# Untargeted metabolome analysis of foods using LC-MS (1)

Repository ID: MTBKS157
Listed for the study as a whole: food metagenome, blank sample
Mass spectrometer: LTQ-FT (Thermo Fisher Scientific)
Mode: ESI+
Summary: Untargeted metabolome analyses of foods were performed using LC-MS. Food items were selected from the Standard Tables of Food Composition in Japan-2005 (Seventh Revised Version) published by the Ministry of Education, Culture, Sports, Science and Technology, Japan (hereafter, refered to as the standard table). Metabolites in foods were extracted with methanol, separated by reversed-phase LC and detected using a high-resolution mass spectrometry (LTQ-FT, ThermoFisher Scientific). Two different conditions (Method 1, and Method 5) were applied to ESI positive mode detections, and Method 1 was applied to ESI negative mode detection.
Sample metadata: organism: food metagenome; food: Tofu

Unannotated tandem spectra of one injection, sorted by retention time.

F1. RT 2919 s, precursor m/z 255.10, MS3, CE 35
136.9895 (0.50) 145.0115 (0.07) 148.9355 (0.05) 199.1137 (1.00) 200.1948 (0.13)
209.1074 (0.06) 211.1212 (0.08) 227.0830 (0.55) 228.0783 (0.07) 236.9639 (0.24)

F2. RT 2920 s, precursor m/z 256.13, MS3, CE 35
137.0605 (0.44) 137.9802 (0.36) 145.9545 (0.09) 186.1352 (0.08) 199.2187 (0.39)
200.0958 (1.00) 209.3784 (0.16) 227.2284 (0.17) 228.1064 (0.79) 238.0462 (0.65)

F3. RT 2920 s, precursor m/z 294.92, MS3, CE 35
126.7829 (0.04) 144.0622 (0.07) 162.9193 (0.13) 172.8753 (0.25) 181.0226 (0.07)
216.7583 (0.62) 227.9854 (0.11) 259.0612 (1.00) 277.0287 (0.92)

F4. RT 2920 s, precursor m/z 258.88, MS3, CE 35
82.6091 (0.17) 127.1209 (0.09) 223.0444 (0.58) 240.9518 (1.00)

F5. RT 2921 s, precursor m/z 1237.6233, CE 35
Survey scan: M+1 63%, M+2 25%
363.9577 (0.18) 383.7139 (0.22) 858.6635 (0.11) 930.8419 (0.99) 1038.9952 (0.19)
1043.2590 (1.00) 1189.5125 (0.93) 1219.0132 (0.24) 1220.2034 (0.23) 1224.8442 (0.59)

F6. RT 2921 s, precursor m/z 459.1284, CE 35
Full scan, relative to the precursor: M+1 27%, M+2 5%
255.1077 (1.00) 256.0813 (0.16)

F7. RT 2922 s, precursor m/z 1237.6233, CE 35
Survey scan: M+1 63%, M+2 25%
842.9288 (0.15) 930.4174 (1.00) 1028.5325 (0.12) 1148.2744 (0.27) 1158.6713 (0.13)
1198.3491 (0.17) 1219.6361 (0.12)

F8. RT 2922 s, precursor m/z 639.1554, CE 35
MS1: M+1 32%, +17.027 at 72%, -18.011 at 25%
207.0732 (0.03) 482.3314 (0.24) 507.1557 (0.03) 541.0039 (0.05) 589.0976 (0.03)
603.3058 (0.02) 607.3019 (1.00) 621.3786 (0.06)

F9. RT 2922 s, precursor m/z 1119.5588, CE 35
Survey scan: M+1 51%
527.5388 (0.14) 531.1434 (0.10) 675.7503 (0.06) 685.3417 (0.26) 985.2173 (1.00)
988.3558 (0.12) 1024.4991 (0.13) 1043.0574 (0.51) 1072.8020 (0.06)

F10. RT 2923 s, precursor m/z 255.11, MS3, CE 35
136.9888 (0.56) 145.0789 (0.09) 181.0352 (0.06) 185.1161 (0.05) 199.0566 (1.00)
200.1130 (0.06) 209.0936 (0.06) 211.0195 (0.05) 227.0450 (0.56) 237.1292 (0.22)

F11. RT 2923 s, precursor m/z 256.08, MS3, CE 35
136.8980 (0.41) 137.9468 (0.23) 144.9593 (0.08) 199.1493 (0.43) 200.0817 (1.00)
212.1111 (0.09) 227.0592 (0.23) 228.0419 (0.76) 237.0889 (0.14) 238.0252 (0.27)

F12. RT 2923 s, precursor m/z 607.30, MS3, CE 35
311.1127 (1.00) 448.2166 (0.46) 450.2393 (0.84) 451.1691 (0.22) 452.2475 (0.09)
466.2810 (0.21) 467.5444 (0.38) 468.3661 (0.31) 571.3185 (0.67) 589.2951 (0.71)

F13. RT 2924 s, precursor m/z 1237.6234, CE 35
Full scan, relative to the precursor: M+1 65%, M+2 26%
597.1455 (0.41) 1053.1533 (1.00) 1058.9795 (0.79) 1152.0870 (0.57)

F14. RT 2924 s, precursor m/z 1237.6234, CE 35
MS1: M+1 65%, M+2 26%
606.6201 (0.19) 861.2438 (0.15) 881.9645 (0.10) 900.7324 (0.33) 974.8795 (0.11)
989.6305 (0.19) 1021.8101 (0.20) 1056.0408 (0.43) 1163.5353 (1.00)

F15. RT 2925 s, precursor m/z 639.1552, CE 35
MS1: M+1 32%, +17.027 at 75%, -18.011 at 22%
468.5155 (0.03) 482.2772 (0.21) 541.2454 (0.02) 571.3378 (0.02) 579.3483 (0.04)
589.2476 (0.02) 603.3088 (0.04) 607.3307 (1.00) 621.2991 (0.05)

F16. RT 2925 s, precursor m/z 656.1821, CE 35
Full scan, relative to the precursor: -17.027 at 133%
207.1341 (0.54) 470.0480 (0.31) 486.1994 (0.18) 527.3107 (0.21) 565.3900 (0.26)
620.6717 (0.51) 623.3843 (0.24) 627.3123 (0.28) 637.3820 (1.00) 638.0602 (0.94)

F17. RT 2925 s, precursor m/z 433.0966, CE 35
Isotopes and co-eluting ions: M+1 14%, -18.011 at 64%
271.0660 (1.00) 396.8596 (0.02) 415.1442 (0.04) 426.7927 (0.03)

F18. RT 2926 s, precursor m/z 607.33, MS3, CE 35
311.1985 (0.85) 431.2775 (0.13) 448.3126 (0.75) 450.2423 (1.00) 451.3393 (0.22)
466.2211 (0.34) 467.1864 (0.18) 468.3473 (0.58) 571.2861 (0.87) 589.3234 (0.89)

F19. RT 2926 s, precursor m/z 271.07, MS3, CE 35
120.7203 (0.05) 144.9747 (0.15) 151.2061 (0.37) 153.0118 (0.61) 158.7551 (0.09)
186.6605 (0.17) 208.9196 (0.08) 215.0061 (0.45) 225.2678 (0.09) 243.1910 (1.00)

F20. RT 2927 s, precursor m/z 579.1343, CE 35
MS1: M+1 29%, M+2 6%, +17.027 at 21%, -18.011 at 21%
206.9931 (0.11) 322.1769 (0.10) 340.8198 (0.20) 367.1784 (0.12) 411.0467 (0.10)
437.5150 (0.12) 538.9567 (0.15) 546.3987 (0.24) 554.6396 (0.11) 561.0038 (1.00)

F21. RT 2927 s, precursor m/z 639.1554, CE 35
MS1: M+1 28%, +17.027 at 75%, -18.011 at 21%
468.1725 (0.03) 481.6866 (0.02) 482.3652 (0.19) 498.1804 (0.03) 541.2233 (0.02)
571.1993 (0.06) 579.2636 (0.02) 589.1224 (0.05) 607.2764 (1.00) 620.6786 (0.03)

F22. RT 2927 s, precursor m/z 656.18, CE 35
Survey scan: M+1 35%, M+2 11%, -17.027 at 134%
366.3749 (0.26) 441.2428 (0.28) 484.1570 (0.20) 507.3544 (0.22) 631.3748 (0.69)
638.1847 (0.71) 639.1634 (0.18) 640.8619 (1.00) 646.4849 (0.19) 647.8050 (0.34)

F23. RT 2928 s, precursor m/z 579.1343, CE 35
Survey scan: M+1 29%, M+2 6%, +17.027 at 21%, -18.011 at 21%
331.1620 (0.17) 358.1137 (0.43) 417.3331 (0.35) 437.1862 (0.21) 446.9919 (0.20)
477.5081 (0.23) 505.3186 (0.86) 544.6647 (0.24) 562.2220 (1.00) 570.1774 (0.62)

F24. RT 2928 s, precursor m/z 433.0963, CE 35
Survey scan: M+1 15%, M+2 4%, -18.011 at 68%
271.0752 (1.00)

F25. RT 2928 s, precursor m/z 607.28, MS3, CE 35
311.2196 (1.00) 448.2229 (0.64) 450.2883 (0.54) 451.3157 (0.32) 466.2664 (0.50)
467.2788 (0.12) 468.2511 (0.34) 547.4285 (0.12) 571.2068 (0.60) 589.3326 (0.96)

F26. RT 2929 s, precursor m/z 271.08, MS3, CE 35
145.2690 (0.06) 149.0066 (0.40) 152.9657 (1.00) 159.1124 (0.06) 187.1086 (0.22)
211.2062 (0.07) 215.1088 (0.67) 225.1985 (0.07) 243.1024 (0.38) 252.9653 (0.19)

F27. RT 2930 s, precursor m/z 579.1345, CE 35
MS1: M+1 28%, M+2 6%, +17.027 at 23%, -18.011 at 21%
181.0215 (0.24) 207.0896 (0.34) 400.2226 (0.33) 411.0453 (0.34) 416.6745 (0.34)
461.3422 (0.32) 521.4283 (0.21) 543.2659 (0.36) 561.1834 (1.00) 568.8337 (0.34)

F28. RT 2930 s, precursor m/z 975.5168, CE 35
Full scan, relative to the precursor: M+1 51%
439.2332 (0.32) 457.3643 (0.77) 615.3846 (1.00) 705.6100 (0.28) 899.1223 (0.35)
939.5172 (0.30) 943.2007 (0.52) 946.0895 (0.28) 960.4812 (0.80) 961.5744 (0.31)

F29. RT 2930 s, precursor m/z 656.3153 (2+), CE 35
206.9044 (0.42) 620.3024 (0.12) 621.0023 (0.40) 633.9446 (0.22) 638.3518 (1.00)
639.0007 (0.17) 640.5821 (0.27) 710.0342 (0.48) 729.7639 (0.18) 1024.2847 (0.16)

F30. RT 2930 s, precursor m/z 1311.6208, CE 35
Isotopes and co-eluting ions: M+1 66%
455.4588 (0.08) 879.6702 (0.13) 910.3710 (0.09) 1034.6206 (0.20) 1163.4163 (0.30)
1256.3514 (0.08) 1282.9171 (0.06) 1290.8254 (1.00) 1294.9045 (0.17) 1296.4678 (0.40)
